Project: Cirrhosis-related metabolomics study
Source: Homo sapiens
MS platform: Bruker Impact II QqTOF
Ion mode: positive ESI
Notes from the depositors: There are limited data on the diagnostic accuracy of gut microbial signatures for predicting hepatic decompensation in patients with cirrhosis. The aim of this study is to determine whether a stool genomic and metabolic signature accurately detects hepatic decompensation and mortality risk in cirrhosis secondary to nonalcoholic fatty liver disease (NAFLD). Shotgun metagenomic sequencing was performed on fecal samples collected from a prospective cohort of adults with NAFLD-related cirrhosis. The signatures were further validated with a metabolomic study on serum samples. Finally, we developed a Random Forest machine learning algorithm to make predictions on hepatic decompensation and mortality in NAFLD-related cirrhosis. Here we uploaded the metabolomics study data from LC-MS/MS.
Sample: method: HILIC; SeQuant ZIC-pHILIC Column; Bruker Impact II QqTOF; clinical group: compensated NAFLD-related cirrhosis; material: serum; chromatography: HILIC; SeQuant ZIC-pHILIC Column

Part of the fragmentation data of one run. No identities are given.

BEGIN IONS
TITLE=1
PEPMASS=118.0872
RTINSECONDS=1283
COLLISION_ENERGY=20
118.0866 100
END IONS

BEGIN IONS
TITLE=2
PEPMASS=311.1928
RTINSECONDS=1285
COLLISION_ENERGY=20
311.2015 100
END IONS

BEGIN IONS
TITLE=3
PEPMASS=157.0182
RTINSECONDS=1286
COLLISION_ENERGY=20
98.9750 100
END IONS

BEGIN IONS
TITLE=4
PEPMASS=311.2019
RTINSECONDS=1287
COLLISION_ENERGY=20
311.1994 100
END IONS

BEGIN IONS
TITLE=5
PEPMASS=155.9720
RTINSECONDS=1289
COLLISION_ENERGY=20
98.9753 100
END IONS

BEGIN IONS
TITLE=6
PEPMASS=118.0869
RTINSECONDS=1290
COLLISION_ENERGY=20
118.0876 100
END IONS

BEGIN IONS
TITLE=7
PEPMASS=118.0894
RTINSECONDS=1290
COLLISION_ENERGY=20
118.0873 100
END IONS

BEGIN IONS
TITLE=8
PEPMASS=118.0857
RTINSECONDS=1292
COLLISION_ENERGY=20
118.0860 100
END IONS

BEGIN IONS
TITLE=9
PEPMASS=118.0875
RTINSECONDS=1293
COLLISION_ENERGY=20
118.0869 100
END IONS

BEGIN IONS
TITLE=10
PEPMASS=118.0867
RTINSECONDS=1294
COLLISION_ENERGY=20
118.0867 100
END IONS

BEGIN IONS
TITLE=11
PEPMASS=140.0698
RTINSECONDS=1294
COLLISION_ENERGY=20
83.0214 100
END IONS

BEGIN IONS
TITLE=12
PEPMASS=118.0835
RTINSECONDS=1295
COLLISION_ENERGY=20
118.0873 100
END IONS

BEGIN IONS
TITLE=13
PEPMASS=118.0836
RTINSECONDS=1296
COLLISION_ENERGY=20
118.0863 100
END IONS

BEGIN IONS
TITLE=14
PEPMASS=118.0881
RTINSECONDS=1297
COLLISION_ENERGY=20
118.0870 100
END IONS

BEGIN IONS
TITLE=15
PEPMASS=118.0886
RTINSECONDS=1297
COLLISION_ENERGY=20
118.0864 100
END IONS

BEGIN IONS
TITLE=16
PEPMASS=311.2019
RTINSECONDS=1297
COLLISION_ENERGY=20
311.1990 100
END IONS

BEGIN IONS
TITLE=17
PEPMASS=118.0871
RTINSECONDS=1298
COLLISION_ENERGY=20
118.0868 100
END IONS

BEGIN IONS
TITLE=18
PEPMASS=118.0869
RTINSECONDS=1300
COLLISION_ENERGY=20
118.0867 100
END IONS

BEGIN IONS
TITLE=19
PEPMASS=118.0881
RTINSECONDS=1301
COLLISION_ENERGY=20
72.0805 36
118.0867 100
END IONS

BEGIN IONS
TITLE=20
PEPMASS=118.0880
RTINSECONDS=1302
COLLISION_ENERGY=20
118.0868 100
END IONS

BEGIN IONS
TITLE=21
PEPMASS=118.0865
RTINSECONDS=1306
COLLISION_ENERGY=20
118.0876 100
END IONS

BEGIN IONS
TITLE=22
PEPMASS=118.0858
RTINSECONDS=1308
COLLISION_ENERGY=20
118.0867 100
END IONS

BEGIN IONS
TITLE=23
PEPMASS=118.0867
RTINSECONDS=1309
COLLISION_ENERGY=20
118.0870 100
END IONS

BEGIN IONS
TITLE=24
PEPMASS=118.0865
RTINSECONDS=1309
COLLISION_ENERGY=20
118.0866 100
END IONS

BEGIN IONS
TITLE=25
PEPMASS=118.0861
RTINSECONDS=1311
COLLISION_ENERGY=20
118.0864 100
END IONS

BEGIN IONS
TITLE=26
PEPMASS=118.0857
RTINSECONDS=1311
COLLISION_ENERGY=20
118.0873 100
END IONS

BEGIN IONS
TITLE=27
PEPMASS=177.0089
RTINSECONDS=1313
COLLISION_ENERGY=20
118.0869 100
END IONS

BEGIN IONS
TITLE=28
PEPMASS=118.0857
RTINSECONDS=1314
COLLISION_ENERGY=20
118.0870 100
END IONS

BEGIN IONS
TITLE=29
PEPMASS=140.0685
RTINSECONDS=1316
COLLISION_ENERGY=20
83.0216 100
END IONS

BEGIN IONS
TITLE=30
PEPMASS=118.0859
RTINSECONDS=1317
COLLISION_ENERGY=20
72.0805 56
118.0862 100
END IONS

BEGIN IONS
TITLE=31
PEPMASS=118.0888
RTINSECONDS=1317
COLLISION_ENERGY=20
118.0874 100
END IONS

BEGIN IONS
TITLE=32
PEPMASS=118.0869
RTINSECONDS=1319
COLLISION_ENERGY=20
118.0869 100
END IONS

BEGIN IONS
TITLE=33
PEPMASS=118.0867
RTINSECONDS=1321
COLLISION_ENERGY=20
118.0878 100
END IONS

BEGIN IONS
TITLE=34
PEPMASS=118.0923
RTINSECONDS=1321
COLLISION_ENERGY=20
118.0871 100
END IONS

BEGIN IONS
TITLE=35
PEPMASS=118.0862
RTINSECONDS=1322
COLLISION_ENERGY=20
118.0872 100
END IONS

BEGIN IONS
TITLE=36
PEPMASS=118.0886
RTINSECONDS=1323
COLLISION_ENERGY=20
118.0872 100
END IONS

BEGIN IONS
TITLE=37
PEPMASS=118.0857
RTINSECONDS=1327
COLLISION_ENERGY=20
118.0866 100
END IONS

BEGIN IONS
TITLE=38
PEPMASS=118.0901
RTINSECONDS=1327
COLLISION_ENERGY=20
118.0869 100
END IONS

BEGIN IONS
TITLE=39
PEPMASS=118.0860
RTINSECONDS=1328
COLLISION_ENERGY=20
118.0865 100
END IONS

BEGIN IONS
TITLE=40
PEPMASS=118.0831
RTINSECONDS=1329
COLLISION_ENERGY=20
118.0879 100
END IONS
